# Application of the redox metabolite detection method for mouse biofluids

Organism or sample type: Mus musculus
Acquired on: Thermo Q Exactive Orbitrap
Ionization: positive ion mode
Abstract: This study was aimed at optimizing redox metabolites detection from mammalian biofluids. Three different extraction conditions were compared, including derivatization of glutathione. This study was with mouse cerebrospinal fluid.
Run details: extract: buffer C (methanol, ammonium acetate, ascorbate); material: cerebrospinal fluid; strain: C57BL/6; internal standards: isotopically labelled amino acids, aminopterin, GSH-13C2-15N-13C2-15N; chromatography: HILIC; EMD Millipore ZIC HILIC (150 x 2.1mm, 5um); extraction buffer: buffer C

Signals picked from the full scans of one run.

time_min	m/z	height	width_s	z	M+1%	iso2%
8.08	211.180	2.5e4	18	-	-	-
8.10	713.066	9.3e4	15	-	-	-
8.10	240.142	5.4e4	75	-	-	-
8.10	229.081	4.8e4	41	-	-	-
8.10	717.059	4.2e4	12	-	-	-
8.10	444.056	3.4e4	9	-	-	-
8.10	446.053	3.2e4	10	-	-	-
8.10	535.265	3.1e4	33	-	-	-
8.10	109.101	3.0e4	12	-	-	-
8.10	285.047	2.7e4	7	-	-	-
8.13	711.069	8.0e4	15	-	-	-
8.13	255.118	7.2e4	24	-	-	-
8.13	156.984	4.0e4	13	-	-	-
8.13	326.125	3.9e4	9	-	-	-
8.13	164.055	3.1e4	24	-	-	-
8.13	212.085	2.5e4	15	-	-	-
8.15	147.029	5.2e4	36	-	-	-
8.15	263.000	4.7e4	15	-	-	-
8.15	154.086	3.4e4	59	-	-	-
8.15	258.108	3.2e4	10	-	-	-
8.15	107.070	3.0e4	28	-	-	-
8.15	759.220	3.0e4	19	-	-	-
8.18	189.985	1.0e5	23	-	-	-
8.18	450.023	9.8e4	20	-	-	-
8.18	203.139	6.6e4	17	-	-	-
8.18	580.322	5.8e4	66	-	-	-
8.18	663.046	3.5e4	12	-	-	-
8.18	168.077	3.4e4	15	-	-	-
8.18	153.091	3.3e4	36	-	-	-
8.18	173.201	3.2e4	17	-	-	-
8.18	291.082	3.1e4	18	-	-	-
8.18	172.097	3.0e4	29	-	-	-
8.18	170.129	2.8e4	9	-	-	-
8.18	125.096	2.4e4	21	-	-	-
8.20	134.019	5.2e4	24	-	-	-
8.20	192.040	5.0e4	7	-	-	-
8.20	140.034	4.4e4	26	-	-	-
8.20	378.113	4.3e4	9	-	-	-
8.20	101.060	3.4e4	145	-	-	-
8.20	588.446	3.2e4	21	-	-	-
8.20	308.279	3.2e4	33	-	-	-
8.20	464.143	2.8e4	14	-	-	-
8.20	355.284	2.8e4	29	-	-	-
8.20	309.227	2.7e4	24	-	-	-
8.20	153.066	2.7e4	14	-	-	-
8.20	169.122	2.6e4	27	-	-	-
8.23	183.162	1.0e5	14	-	-	-
8.23	403.009	6.0e4	18	-	-	-
8.23	132.066	5.2e4	26	-	-	-
8.23	116.992	4.5e4	20	-	-	-
8.23	217.107	2.9e4	26	-	-	-
8.23	275.258	2.6e4	12	-	-	-
8.23	251.070	2.3e4	12	-	-	-
8.25	364.098	6.6e4	35	-	-	-
8.25	400.254	4.1e4	17	-	-	-
8.25	546.463	3.7e4	66	-	-	-
8.25	386.080	3.5e4	14	-	-	-
8.28	300.165	4.5e4	18	-	-	-
8.28	634.064	3.6e4	15	-	-	-
8.28	465.013	3.4e4	15	-	-	-
8.28	220.182	3.2e4	8	-	-	-
8.28	235.092	2.9e4	12	-	-	-
8.30	277.089	1.1e5	18	-	-	-
8.30	315.079	1.1e5	21	-	-	-
8.30	405.062	5.2e4	15	-	-	-
8.30	427.044	4.9e4	20	-	-	-
8.30	223.092	4.1e4	27	-	-	-
8.30	266.087	3.8e4	41	-	-	-
8.30	262.103	3.6e4	33	-	-	-
8.30	618.087	3.5e4	14	-	-	-
8.30	140.118	3.3e4	27	-	-	-
8.30	277.179	2.3e4	9	-	-	-
8.33	341.059	1.2e5	18	-	-	-
8.33	276.144	9.7e4	15	-	-	-
8.33	271.092	7.0e4	20	-	-	-
8.33	186.160	6.6e4	78	-	-	-
8.33	662.063	6.1e4	18	-	-	-
8.33	248.040	6.0e4	18	-	-	-
8.33	259.092	6.0e4	29	-	-	-
8.33	488.300	5.9e4	21	-	-	-
8.33	367.134	4.4e4	23	-	-	-
8.33	443.021	4.4e4	18	-	-	-
8.33	455.090	4.2e4	42	-	-	-
8.33	362.069	3.3e4	17	-	-	-
8.33	122.096	2.5e4	11	-	-	-
8.35	285.995	4.7e4	14	-	-	-
8.35	194.066	3.9e4	20	-	-	-
8.35	421.040	3.6e4	14	-	-	-
8.35	545.124	2.9e4	18	-	-	-
8.35	614.482	2.9e4	26	-	-	-
8.35	413.993	2.7e4	11	-	-	-
8.38	118.050	4.0e4	26	-	-	-
8.38	656.045	3.4e4	14	-	-	-
8.38	339.987	2.9e4	11	-	-	-
8.38	280.162	2.7e4	12	-	-	-
8.40	251.988	9.8e4	26	-	-	-
8.40	316.063	8.1e4	51	-	-	-
8.40	272.074	7.2e4	35	-	-	-
8.40	265.066	6.7e4	17	-	-	-
8.40	262.128	6.5e4	12	-	-	-
8.40	255.046	4.9e4	23	-	-	-
8.40	640.069	4.7e4	18	-	-	-
8.40	360.032	4.1e4	21	-	-	-
8.40	225.196	3.1e4	63	-	-	-
8.43	270.022	1.1e5	17	-	-	-
8.43	304.066	5.3e4	27	-	-	-
8.43	252.009	4.9e4	15	-	-	-
8.43	358.124	4.6e4	78	-	-	-
8.43	289.103	4.4e4	17	-	-	-
8.43	493.408	3.3e4	45	-	-	-
8.43	236.113	2.8e4	20	-	-	-
8.43	185.117	2.8e4	26	-	-	-
8.45	314.084	5.9e4	18	-	-	-
8.45	252.159	3.7e4	62	-	-	-
8.45	124.039	3.6e4	36	-	-	-
8.45	556.441	3.5e4	47	-	-	-
8.48	139.018	7.5e4	47	-	-	-
8.48	241.129	5.2e4	12	-	-	-
8.50	319.124	1.1e5	17	-	-	-
8.50	251.070	2.6e4	9	-	-	-
8.53	247.226	3.1e4	17	-	-	-
8.53	226.097	2.1e4	8	-	-	-
8.55	248.112	8.0e4	17	-	-	-
8.55	241.081	6.6e4	38	-	-	-
8.55	168.123	3.9e4	39	-	-	-
8.55	209.003	3.4e4	11	-	-	-
8.55	476.321	3.1e4	27	-	-	-
8.55	235.080	3.1e4	15	-	-	-
8.55	204.063	2.8e4	12	-	-	-
8.58	164.067	8.6e4	41	-	-	-
8.58	191.103	7.8e4	17	-	-	-
8.58	215.035	5.4e4	33	-	-	-
8.58	128.953	5.0e4	21	-	-	-
8.58	244.042	4.8e4	20	-	-	-
8.58	261.120	4.8e4	39	-	-	-
8.58	151.112	4.1e4	283	-	-	-
8.58	169.122	3.3e4	23	-	-	-
8.58	279.046	3.2e4	9	-	-	-
8.58	220.019	3.2e4	14	-	-	-
8.58	111.055	3.2e4	17	-	-	-
8.58	336.104	2.4e4	17	-	-	-
8.61	247.030	1.3e5	14	-	-	-
8.61	167.045	1.2e5	20	-	-	-
8.61	232.169	3.7e4	71	-	-	-
8.61	137.071	3.2e4	32	-	-	-
8.63	172.097	3.4e4	30	-	-	-
8.63	417.040	3.3e4	23	-	-	-
8.63	400.253	3.3e4	23	-	-	-
8.63	247.140	3.2e4	11	-	-	-
8.63	212.064	2.7e4	12	-	-	-
8.66	255.058	1.4e5	17	-	-	-
8.66	652.250	1.3e5	14	1	35	-
8.66	476.394	8.9e4	42	-	-	-
8.66	368.108	8.1e4	15	-	-	-
8.66	248.016	6.9e4	45	-	-	-
8.66	203.183	6.4e4	72	-	-	-
8.66	101.107	6.1e4	51	-	-	-
8.66	229.043	5.8e4	24	-	-	-
8.66	457.157	4.8e4	17	-	-	-
8.66	140.126	4.2e4	14	-	-	-
8.66	557.245	4.1e4	27	-	-	-
8.66	143.045	4.0e4	63	-	-	-
8.66	160.181	4.0e4	66	-	-	-
8.66	164.103	3.8e4	15	-	-	-
8.66	115.112	3.2e4	39	-	-	-
8.66	298.346	3.2e4	17	-	-	-
8.66	198.112	3.1e4	18	-	-	-
8.66	452.393	2.9e4	11	-	-	-
8.66	143.118	2.9e4	14	-	-	-
8.66	173.201	2.4e4	9	-	-	-
8.68	97.991	9.8e4	48	-	-	-
8.68	165.051	6.2e4	18	-	-	-
8.68	156.987	5.2e4	21	-	-	-
8.68	179.064	4.2e4	48	-	-	-
8.68	162.998	3.8e4	33	-	-	-
8.68	499.215	3.6e4	9	-	-	-
8.68	149.060	3.5e4	280	-	-	-
8.68	314.095	3.4e4	18	-	-	-
8.68	122.096	3.4e4	21	-	-	-
8.68	126.091	2.6e4	20	-	-	-
8.68	91.054	2.3e4	20	-	-	-
8.71	120.044	1.1e5	9	-	-	-
8.71	302.070	9.1e4	20	-	-	-
8.71	441.410	6.5e4	15	-	-	-
8.71	287.084	6.3e4	27	-	-	-
8.71	230.006	6.0e4	47	-	-	-
8.71	354.076	5.7e4	15	-	-	-
8.71	519.140	3.8e4	9	-	-	-
8.71	252.123	3.8e4	17	-	-	-
8.71	142.134	3.3e4	11	-	-	-
8.71	448.349	2.8e4	17	-	-	-
8.73	391.101	1.2e5	18	-	-	-
8.73	351.158	1.0e5	14	-	-	-
8.73	110.290	7.0e4	15	-	-	-
8.73	176.081	6.3e4	14	-	-	-
8.73	605.242	3.5e4	6	-	-	-
8.76	211.019	1.1e5	14	-	-	-
8.76	389.019	8.9e4	15	-	-	-
8.76	107.065	7.6e4	21	-	-	-
8.76	306.029	7.1e4	20	-	-	-
8.76	255.008	7.0e4	27	-	-	-
8.76	141.051	5.9e4	42	-	-	-
8.76	440.917	5.2e4	12	-	-	-
8.76	82.014	4.5e4	27	-	-	-
8.76	390.104	3.7e4	11	-	-	-
8.76	512.414	3.2e4	17	-	-	-
8.76	322.999	3.1e4	15	-	-	-
8.76	280.162	2.7e4	20	-	-	-
8.78	74.060	1.4e5	19	-	-	-
8.78	236.998	1.1e5	20	-	-	-
8.78	441.212	1.1e5	11	-	-	-
8.78	295.113	9.7e4	57	-	-	-
8.78	78.067	9.6e4	19	-	-	-
8.78	87.092	7.6e4	63	-	-	-
8.78	236.123	7.4e4	18	-	-	-
8.78	296.097	6.3e4	31	-	-	-
8.78	180.113	5.1e4	30	-	-	-
8.78	452.090	5.0e4	11	-	-	-
8.78	231.058	4.6e4	30	-	-	-
8.78	156.149	4.6e4	24	-	-	-
8.78	174.992	4.4e4	471	-	-	-
8.78	445.119	4.3e4	23	-	-	-
8.78	176.092	3.7e4	11	-	-	-
8.78	101.060	3.4e4	30	-	-	-
8.78	140.002	3.4e4	14	-	-	-
8.81	106.086	1.2e5	24	-	-	-
8.81	154.134	6.9e4	79	-	-	-
8.81	178.058	6.0e4	11	-	-	-
8.81	167.092	5.5e4	15	-	-	-
8.81	385.003	5.1e4	21	-	-	-
8.81	166.107	4.5e4	142	-	-	-
8.81	229.022	4.2e4	20	-	-	-
8.81	200.164	4.1e4	9	-	-	-
8.81	400.305	3.5e4	17	-	-	-
8.83	157.074	6.0e4	12	-	-	-
8.83	708.486	4.3e4	17	-	-	-
8.83	117.082	3.8e4	6	-	-	-
8.83	189.037	3.3e4	12	-	-	-
8.83	759.219	3.0e4	9	-	-	-
8.83	109.101	3.0e4	9	-	-	-
8.86	379.071	9.0e4	9	-	-	-
8.86	395.049	7.2e4	7	-	-	-
8.86	297.068	6.1e4	18	-	-	-
8.86	125.096	3.3e4	33	-	-	-
8.88	397.022	9.6e4	6	-	-	-
8.88	571.082	7.9e4	12	-	-	-
8.88	113.034	5.1e4	15	-	-	-
8.88	412.999	4.8e4	6	-	-	-
8.88	301.998	4.5e4	7	-	-	-
8.91	281.029	1.1e5	12	-	-	-
8.91	255.145	1.0e5	15	-	-	-
8.91	227.066	8.3e4	13	-	-	-
8.91	521.381	6.5e4	28	-	-	-
8.91	117.076	5.5e4	15	-	-	-
8.91	465.047	4.8e4	15	-	-	-
8.91	405.020	4.6e4	9	-	-	-
8.91	211.032	4.6e4	12	-	-	-
8.91	238.092	4.2e4	12	-	-	-
8.91	139.112	4.2e4	163	-	-	-
8.91	235.969	4.0e4	7	-	-	-
8.91	75.093	3.7e4	28	-	-	-
8.91	186.149	3.0e4	29	-	-	-
8.93	513.146	1.1e5	18	-	-	-
8.93	581.052	9.1e4	9	-	-	-
8.93	403.044	8.1e4	12	-	-	-
8.93	231.030	5.6e4	9	-	-	-
8.93	286.053	5.2e4	16	-	-	-
8.93	380.972	4.1e4	9	-	-	-
8.95	233.026	1.4e5	24	-	-	-
8.95	396.027	1.1e5	31	-	-	-
8.95	155.045	1.0e5	24	-	-	-
8.95	181.090	5.8e4	15	-	-	-
8.98	277.102	1.0e5	27	-	-	-
8.98	333.085	9.5e4	19	-	-	-
8.98	230.095	6.3e4	10	-	-	-
9.00	171.040	9.1e4	18	-	-	-
9.00	540.136	8.8e4	22	-	-	-
9.00	417.041	8.1e4	37	-	-	-
9.00	399.033	7.3e4	24	-	-	-
9.00	250.188	6.1e4	159	-	-	-
9.00	284.079	5.6e4	9	-	-	-
9.00	291.068	5.5e4	12	-	-	-
9.00	358.124	4.2e4	15	-	-	-
9.00	133.083	4.2e4	15	-	-	-
9.03	278.086	1.4e5	12	-	-	-
9.03	282.081	1.4e5	13	-	-	-
9.03	550.065	1.3e5	22	-	-	-
9.03	460.019	1.2e5	19	-	-	-
9.03	198.097	1.1e5	16	-	-	-
9.03	264.071	1.0e5	13	-	-	-
9.03	86.060	9.4e4	43	-	-	-
9.03	302.048	9.3e4	16	-	-	-
9.03	387.102	9.3e4	24	-	-	-
9.03	222.097	8.5e4	30	-	-	-
9.03	176.055	7.7e4	25	-	-	-
9.03	177.030	7.4e4	10	-	-	-
9.03	127.039	7.2e4	25	-	-	-
9.03	278.995	6.9e4	16	-	-	-
9.03	183.040	6.9e4	15	-	-	-
9.03	418.064	6.6e4	24	-	-	-
9.03	220.081	5.8e4	10	-	-	-
9.03	415.060	5.8e4	31	-	-	-
9.03	189.050	5.5e4	22	-	-	-
9.03	214.071	5.1e4	39	-	-	-
9.03	318.092	4.2e4	9	-	-	-
9.05	351.055	1.3e5	18	-	-	-
9.05	145.049	1.1e5	21	-	-	-
9.05	389.011	9.3e4	21	-	-	-
9.05	380.030	9.1e4	15	-	-	-
9.05	405.114	8.7e4	27	-	-	-
9.05	206.066	8.2e4	22	-	-	-
9.05	97.028	7.9e4	16	-	-	-
9.05	346.087	7.6e4	22	-	-	-
9.05	377.118	6.9e4	15	-	-	-
9.05	324.092	6.2e4	10	-	-	-
9.05	403.097	5.5e4	15	-	-	-
9.05	164.055	5.5e4	13	-	-	-
9.05	218.066	5.4e4	15	-	-	-
9.05	233.113	5.3e4	12	-	-	-
9.05	288.069	5.2e4	13	-	-	-
9.05	439.033	4.8e4	12	-	-	-
9.05	449.103	4.6e4	19	-	-	-
9.05	273.071	4.4e4	9	-	-	-
9.05	759.052	4.1e4	10	-	-	-
9.05	234.047	3.8e4	18	-	-	-
9.05	386.118	3.8e4	9	-	-	-
9.08	363.061	1.3e5	18	-	-	-
9.08	430.064	8.2e4	13	-	-	-
9.08	128.034	8.0e4	19	-	-	-
9.08	288.021	7.4e4	15	-	-	-
9.08	304.247	4.5e4	7	-	-	-
9.08	393.022	3.8e4	13	-	-	-
9.10	467.548	7.4e4	13	-	-	-
9.10	566.060	6.9e4	15	-	-	-
9.13	559.055	1.4e5	22	2	46	-
9.13	553.071	1.1e5	13	-	-	-
9.13	276.039	9.4e4	13	-	-	-
9.13	367.098	8.3e4	22	-	-	-
9.13	417.009	7.5e4	15	-	-	-
9.13	196.013	7.2e4	15	-	-	-
9.13	413.037	7.1e4	15	-	-	-
9.13	453.030	6.4e4	15	-	-	-
9.13	197.056	6.2e4	13	-	-	-
9.13	350.528	5.8e4	10	-	-	-
9.13	280.104	5.6e4	61	-	-	-
9.13	209.153	4.6e4	55	-	-	-
9.15	415.042	1.3e5	6	-	-	-
9.15	398.016	1.3e5	22	-	-	-
9.15	377.028	1.3e5	24	-	-	-
9.15	415.026	1.2e5	16	-	-	-
9.15	326.095	8.4e4	13	-	-	-
9.15	367.149	8.3e4	21	-	-	-
9.15	320.108	8.2e4	30	-	-	-
9.15	304.113	8.1e4	12	-	-	-
9.15	219.061	8.1e4	22	-	-	-
9.15	217.129	7.9e4	15	-	-	-
9.15	272.043	7.8e4	19	-	-	-
9.15	214.986	7.7e4	33	-	-	-
9.15	486.071	7.0e4	12	-	-	-
9.15	314.011	7.0e4	18	-	-	-
9.15	337.087	6.8e4	22	-	-	-
9.15	735.088	6.4e4	15	-	-	-
9.15	312.092	5.8e4	18	-	-	-
9.15	414.527	5.7e4	6	-	-	-
9.15	354.975	5.5e4	21	-	-	-
9.15	307.117	5.4e4	9	-	-	-
9.15	468.389	4.7e4	31	-	-	-
9.15	560.556	4.6e4	12	-	-	-
9.15	319.077	4.6e4	15	-	-	-
9.18	239.066	1.3e5	15	-	-	-
9.18	149.083	9.1e4	18	-	-	-
9.18	115.039	8.7e4	16	-	-	-
9.18	751.063	8.0e4	24	-	-	-
9.18	391.047	7.9e4	18	-	-	-
9.18	500.054	7.3e4	12	-	-	-
9.18	199.008	6.8e4	15	-	-	-
9.18	150.084	5.8e4	10	-	-	-
9.18	512.414	5.2e4	18	-	-	-
9.18	213.087	4.7e4	28	-	-	-
9.18	499.047	4.6e4	7	-	-	-
9.18	252.123	4.5e4	22	-	-	-
9.20	291.082	1.2e5	25	-	-	-
9.20	128.018	7.3e4	12	-	-	-
9.20	85.052	7.0e4	12	-	-	-
9.20	411.032	6.6e4	13	-	-	-
9.20	116.107	5.8e4	12	-	-	-
9.20	256.263	4.4e4	18	-	-	-
9.20	300.539	4.3e4	9	-	-	-
9.20	149.071	3.7e4	13	-	-	-
9.23	130.058	1.2e5	15	-	-	-
9.23	130.039	1.1e5	13	-	-	-
9.23	112.039	8.7e4	25	-	-	-
9.23	283.059	4.4e4	19	-	-	-
9.23	111.055	4.3e4	18	-	-	-
9.25	240.035	8.2e4	34	-	-	-
9.25	297.039	6.0e4	40	-	-	-
9.25	448.119	5.0e4	22	-	-	-
9.25	332.999	4.9e4	28	-	-	-
9.25	138.055	4.4e4	27	-	-	-
9.25	421.106	4.2e4	18	-	-	-
